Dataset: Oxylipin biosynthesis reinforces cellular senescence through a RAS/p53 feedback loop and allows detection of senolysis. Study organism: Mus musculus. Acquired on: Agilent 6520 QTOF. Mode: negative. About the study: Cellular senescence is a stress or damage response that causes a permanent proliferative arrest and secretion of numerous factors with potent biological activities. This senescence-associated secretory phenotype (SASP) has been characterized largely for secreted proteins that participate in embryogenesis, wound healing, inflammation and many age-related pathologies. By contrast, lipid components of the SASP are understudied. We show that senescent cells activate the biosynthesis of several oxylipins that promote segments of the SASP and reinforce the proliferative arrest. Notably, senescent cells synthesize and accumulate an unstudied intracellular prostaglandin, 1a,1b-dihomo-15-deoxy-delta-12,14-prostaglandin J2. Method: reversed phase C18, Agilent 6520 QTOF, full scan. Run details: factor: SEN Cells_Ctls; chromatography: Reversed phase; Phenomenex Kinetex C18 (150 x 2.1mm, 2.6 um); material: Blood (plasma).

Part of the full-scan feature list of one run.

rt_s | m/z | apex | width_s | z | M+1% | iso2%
1132 | 123.081 | 8.0e2 | 31 | - | - | -
1134 | 715.365 | 1.2e3 | 12 | - | - | -
1134 | 345.243 | 1.1e3 | 20 | - | - | -
1134 | 395.307 | 9.6e2 | 25 | - | - | -
1134 | 225.115 | 8.8e2 | 8 | - | - | -
1134 | 249.963 | 8.5e2 | 19 | - | - | -
1134 | 757.426 | 8.1e2 | 9 | - | - | -
1135 | 141.052 | 1.4e3 | 6 | - | - | -
1135 | 96.961 | 1.3e3 | 36 | - | - | -
1135 | 337.260 | 8.1e2 | 7 | - | - | -
1136 | 153.054 | 7.7e2 | 22 | - | - | -
1137 | 186.103 | 2.3e3 | 73 | - | - | -
1137 | 225.184 | 1.5e3 | 21 | - | - | -
1137 | 776.576 | 1.5e3 | 39 | - | - | -
1137 | 965.999 | 1.1e3 | 69 | - | - | -
1139 | 167.071 | 8.8e2 | 9 | - | - | -
1139 | 791.540 | 8.4e2 | 64 | - | - | -
1140 | 395.223 | 1.9e3 | 21 | - | - | -
1140 | 775.570 | 1.9e3 | 6 | - | - | -
1140 | 815.557 | 1.3e3 | 17 | - | - | -
1140 | 371.199 | 1.3e3 | 7 | - | - | -
1140 | 729.379 | 8.1e2 | 12 | - | - | -
1140 | 651.348 | 7.7e2 | 12 | - | - | -
1142 | 790.540 | 1.3e3 | 64 | - | - | -
1142 | 139.110 | 8.2e2 | 9 | - | - | -
1143 | 657.371 | 1.2e3 | 21 | - | - | -
1143 | 983.017 | 9.0e2 | 24 | - | - | -
1143 | 1055.939 | 9.0e2 | 13 | 1 | 75 | -
1143 | 771.427 | 8.5e2 | 15 | - | - | -
1144 | 355.207 | 1.7e3 | 15 | - | - | -
1144 | 449.191 | 1.5e3 | 10 | - | - | -
1144 | 277.183 | 9.0e2 | 13 | - | - | -
1146 | 397.328 | 1.5e3 | 10 | - | - | -
1146 | 1036.995 | 1.2e3 | 29 | - | - | -
1146 | 200.120 | 1.1e3 | 12 | - | - | -
1146 | 827.442 | 7.8e2 | 14 | - | - | -
1148 | 141.090 | 1.7e3 | 24 | - | - | -
1148 | 141.049 | 9.6e2 | 6 | - | - | -
1149 | 378.919 | 1.1e3 | 29 | - | - | -
1149 | 755.430 | 8.7e2 | 12 | - | - | -
